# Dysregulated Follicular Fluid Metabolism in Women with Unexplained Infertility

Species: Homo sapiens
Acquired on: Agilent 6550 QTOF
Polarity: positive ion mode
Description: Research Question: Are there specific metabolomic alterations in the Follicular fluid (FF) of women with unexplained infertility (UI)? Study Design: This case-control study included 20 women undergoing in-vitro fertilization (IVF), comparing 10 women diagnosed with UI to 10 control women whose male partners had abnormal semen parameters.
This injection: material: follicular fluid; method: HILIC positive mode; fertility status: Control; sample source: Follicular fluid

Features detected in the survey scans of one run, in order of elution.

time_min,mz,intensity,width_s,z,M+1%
19.91,754.699,1.2e3,24,-,-
19.98,254.821,2.2e3,226,-,-
19.98,312.779,1.8e3,188,-,-
19.98,400.308,1.6e3,206,-,-
19.98,760.615,1.4e3,136,-,-
19.98,759.656,1.3e3,49,-,-
19.98,764.612,1.2e3,88,-,-
20.08,757.658,1.4e3,150,-,-
20.08,273.089,1.3e3,20,-,-
20.08,548.606,1.2e3,127,-,-
20.14,545.167,2.3e3,212,-,-
20.14,530.306,1.7e3,276,-,-
20.14,767.569,1.5e3,135,-,-
20.14,342.266,1.4e3,92,-,-
20.25,316.773,2.0e3,184,-,-
20.25,260.234,1.9e3,300,-,-
20.25,481.257,1.8e3,247,-,-
20.25,414.322,1.6e3,211,-,-
20.25,258.276,1.5e3,188,-,-
20.25,488.359,1.5e3,249,-,-
20.25,561.518,1.2e3,187,-,-
20.31,547.164,1.8e3,186,-,-
20.31,213.103,1.6e3,84,-,-
20.31,532.386,1.3e3,214,-,-
20.31,120.061,1.3e3,122,-,-
20.31,287.103,1.3e3,46,-,-
20.31,110.035,1.3e3,44,-,-
20.31,398.199,1.2e3,30,-,-
20.31,796.875,1.2e3,39,-,-
20.31,740.913,1.2e3,45,-,-
20.41,264.101,1.9e3,40,-,-
20.41,184.118,1.5e3,39,-,-
20.41,605.417,1.2e3,104,-,-
20.48,642.763,1.7e3,177,-,-
20.48,284.328,1.4e3,197,-,-
20.48,595.369,1.3e3,59,-,-
20.48,371.323,1.2e3,50,-,-
20.48,198.125,1.1e3,39,-,-
20.48,469.387,1.1e3,25,-,-
20.48,678.961,1.1e3,55,-,-
20.57,575.408,2.1e3,234,-,-
20.57,644.760,1.8e3,198,-,-
20.57,524.849,1.6e3,182,-,-
20.57,624.622,1.3e3,161,-,-
20.57,434.687,1.2e3,29,-,-
20.57,787.600,1.1e3,93,-,-
20.64,238.062,1.5e3,209,-,-
20.64,153.064,1.4e3,29,-,-
20.74,310.144,1.7e3,237,-,-
20.74,447.128,1.6e3,202,-,-
20.74,411.108,1.3e3,178,-,-
20.74,459.244,1.3e3,39,-,-
20.74,395.228,1.3e3,69,-,-
20.81,293.114,1.6e3,95,-,-
20.81,370.297,1.5e3,230,-,-
20.81,611.620,1.5e3,163,-,-
20.81,545.397,1.4e3,197,-,-
20.81,219.085,1.2e3,59,-,-
20.81,356.166,1.2e3,65,-,-
20.81,589.423,1.0e3,35,-,-
20.89,108.043,1.4e3,70,-,-
20.89,150.022,1.2e3,54,-,-
20.89,244.111,1.2e3,74,-,-
20.96,800.407,2.5e3,182,-,-
20.96,774.594,2.0e3,245,-,-
20.96,680.958,1.7e3,204,-,-
20.96,213.094,1.5e3,59,-,-
20.96,116.069,1.3e3,39,-,-
20.96,431.191,1.2e3,130,-,-
20.96,372.956,1.2e3,128,-,-
20.96,623.000,1.1e3,118,-,-
21.05,610.615,3.2e3,227,-,-
21.05,381.186,1.7e3,161,-,-
21.05,412.209,1.4e3,59,-,-
21.05,141.101,1.1e3,26,-,-
21.05,512.499,1.1e3,35,-,-
21.05,600.514,1.1e3,46,-,-
21.12,798.410,2.7e3,180,-,-
21.12,758.563,1.4e3,103,-,-
21.12,480.244,1.3e3,210,-,-
21.12,151.093,1.0e3,39,-,-
21.29,638.646,2.6e3,179,-,-
21.29,796.413,2.5e3,167,-,-
21.29,253.032,2.4e3,30,-,-
21.29,786.594,2.3e3,212,-,-
21.29,737.539,1.6e3,208,-,-
21.29,509.499,1.5e3,49,-,-
21.29,135.089,1.2e3,60,-,-
21.29,622.538,1.2e3,44,-,-
21.29,330.333,1.1e3,30,-,-
21.39,802.403,1.4e3,69,-,-
21.39,215.122,1.3e3,216,-,-
21.39,375.254,1.3e3,129,-,-
21.39,794.416,1.2e3,109,-,-
21.39,254.245,1.1e3,30,-,-
21.39,353.059,1.1e3,50,-,-
21.46,448.663,1.4e3,64,-,-
21.46,227.119,1.2e3,35,-,-
21.46,351.081,1.2e3,76,-,-
21.46,376.186,1.2e3,40,-,-
21.46,634.447,1.1e3,61,-,-
21.55,812.387,1.9e3,60,-,-
21.55,815.630,1.7e3,194,-,-
21.55,213.109,1.4e3,59,-,-
21.55,390.705,1.3e3,30,-,-
21.55,506.621,1.2e3,34,-,-
21.55,749.509,1.2e3,59,-,-
21.55,836.607,1.1e3,54,-,-
21.63,576.407,1.2e3,51,-,-
21.63,380.333,1.2e3,94,-,-
21.63,139.085,1.0e3,30,-,-
21.72,814.383,2.0e3,50,-,-
21.72,542.820,1.6e3,76,-,-
21.72,816.380,1.6e3,44,-,-
21.72,228.266,1.5e3,50,-,-
21.72,424.907,1.4e3,36,-,-
21.72,426.904,1.3e3,55,-,-
21.72,305.300,1.3e3,44,-,-
21.80,253.034,2.4e3,70,-,-
21.80,469.388,1.4e3,64,-,-
21.80,308.991,1.3e3,85,-,-
21.80,459.244,1.1e3,26,-,-
21.90,191.152,2.6e3,66,-,-
21.90,157.095,1.1e3,36,-,-
21.96,223.974,7.3e3,20,-,-
21.96,589.218,4.1e3,20,-,-
21.96,324.074,2.6e3,20,-,-
21.96,283.171,1.4e3,60,-,-
22.06,326.897,5.5e3,20,-,-
22.06,309.032,4.1e3,20,-,-
22.06,759.170,2.5e3,24,-,-
22.06,352.069,1.8e3,20,-,-
22.06,144.156,1.2e3,40,-,-
22.06,418.170,1.2e3,51,-,-
22.06,206.137,1.0e3,36,-,-
22.13,224.123,2.4e3,30,-,-
22.13,561.389,2.2e3,24,-,-
22.13,318.296,1.3e3,74,-,-
22.13,605.415,1.3e3,55,-,-
22.13,342.266,1.2e3,86,-,-
22.13,404.150,1.2e3,44,-,-
22.23,339.156,2.1e3,30,-,-
22.23,294.312,1.5e3,46,-,-
22.23,416.174,1.4e3,36,-,-
22.30,311.124,5.7e3,25,-,-
22.30,667.647,1.6e3,124,-,-
22.30,553.369,1.1e3,46,-,-
22.40,487.075,2.9e3,24,-,-
22.40,583.229,2.8e3,24,-,-
22.40,503.049,1.4e3,20,-,-
22.40,547.030,1.4e3,20,-,-
22.40,213.108,1.4e3,54,-,-
22.40,249.153,1.2e3,40,-,-
22.47,415.101,7.6e3,30,1,20
22.47,387.133,7.5e3,36,-,-
22.47,429.117,7.1e3,30,-,-
22.47,385.175,4.6e3,36,-,-
22.47,431.076,3.1e3,30,-,-
22.47,569.213,3.0e3,30,-,-
22.47,431.115,2.6e3,24,-,-
22.47,445.091,2.4e3,30,-,-
22.47,489.072,1.9e3,24,-,-
22.56,359.103,3.6e3,26,-,-
22.56,473.060,3.2e3,30,-,-
22.56,401.086,3.1e3,26,-,-
22.56,475.057,2.3e3,26,-,-
22.56,533.016,1.7e3,26,-,-
22.56,531.018,1.5e3,20,-,-
